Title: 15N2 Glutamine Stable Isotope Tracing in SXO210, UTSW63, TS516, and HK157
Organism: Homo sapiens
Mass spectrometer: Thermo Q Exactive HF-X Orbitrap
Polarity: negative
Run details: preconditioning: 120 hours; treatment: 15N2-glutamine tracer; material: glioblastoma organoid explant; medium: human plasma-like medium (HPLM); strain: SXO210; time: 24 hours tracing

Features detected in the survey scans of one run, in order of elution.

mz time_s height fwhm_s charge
123.904 788 4.6e4 12 -
73.029 789 3.9e5 110 -
165.028 789 1.4e5 12 -
165.001 790 2.2e5 7 -
165.984 790 7.3e4 9 -
237.871 790 4.6e4 44 -
154.947 791 7.0e5 89 -
173.957 791 2.8e5 89 -
174.954 791 1.8e5 51 -
178.972 791 1.1e5 23 -
204.970 791 1.1e5 59 -
99.009 791 9.9e4 8 -
254.961 791 9.2e4 29 -
176.895 791 5.1e4 21 -
297.243 791 5.0e4 20 -
270.101 793 6.1e5 122 -
121.054 793 4.2e5 15 -
165.006 793 2.8e5 25 -
220.944 793 1.3e5 104 -
337.898 793 4.9e4 9 -
262.976 793 4.8e4 23 -
165.011 794 1.8e5 13 -
95.980 794 1.1e5 44 -
194.910 794 1.0e5 22 -
161.045 794 6.9e4 23 -
155.038 794 6.2e4 24 -
121.040 794 5.9e4 14 -
263.012 794 5.7e4 19 -
141.048 794 4.9e4 125 -
167.058 794 4.7e4 15 -
181.009 795 2.6e5 111 -
98.025 795 1.9e5 111 -
164.011 795 1.9e5 24 -
298.931 795 6.4e4 12 -
490.840 795 5.9e4 23 -
166.993 795 5.9e4 8 -
207.051 795 5.6e4 13 -
434.928 795 5.4e4 20 -
318.921 795 5.2e4 15 -
135.945 796 7.5e5 123 -
235.953 796 7.2e4 12 -
174.962 796 6.6e4 89 -
286.916 796 4.6e4 10 -
178.972 797 1.1e5 31 -
197.958 797 6.1e4 80 -
392.917 797 4.6e4 10 -
164.979 798 1.0e6 6 -
232.924 798 3.9e5 65 -
112.040 798 6.8e4 65 -
135.045 798 6.0e4 20 -
80.917 798 5.6e4 10 -
166.026 798 5.2e4 17 -
99.009 799 7.8e4 9 -
237.091 799 6.5e4 31 -
510.876 799 5.7e4 37 -
280.957 799 5.6e4 54 -
154.014 799 5.1e4 42 -
292.891 801 8.6e4 36 -
265.945 801 7.2e4 12 -
254.882 801 4.8e4 22 -
265.148 802 2.0e5 89 -
223.028 802 1.3e5 103 -
196.904 802 8.3e4 35 -
438.899 802 8.1e4 9 -
474.866 802 7.8e4 20 -
99.926 802 6.3e4 42 -
124.004 802 6.2e4 54 -
209.934 802 4.8e4 39 -
325.184 803 2.3e5 89 -
112.985 803 1.7e5 86 -
137.996 803 1.4e5 45 -
116.934 803 1.1e5 25 -
329.030 804 4.9e5 123 -
225.212 804 1.4e5 7 -
132.030 804 1.2e5 42 -
140.986 804 8.2e4 16 -
187.097 804 7.3e4 61 -
213.186 804 6.6e4 20 -
89.026 804 5.7e4 29 -
258.975 804 4.8e4 32 -
416.962 805 1.0e5 22 -
170.997 805 8.0e4 36 -
99.009 805 8.0e4 6 -
74.025 806 7.3e5 69 -
75.009 806 4.4e5 111 -
88.004 806 3.1e5 111 -
174.955 806 1.9e5 70 -
223.020 806 1.3e5 90 -
233.978 806 8.3e4 18 -
92.975 806 7.9e4 58 -
137.035 806 6.9e4 15 -
281.248 806 6.2e4 46 -
261.073 806 5.1e4 14 -
293.176 806 4.7e4 16 -
232.979 808 4.2e5 111 -
327.181 808 8.5e4 29 -
194.910 808 8.4e4 13 -
171.139 808 8.0e4 88 -
556.869 808 5.5e4 25 -
150.002 808 4.9e4 57 -
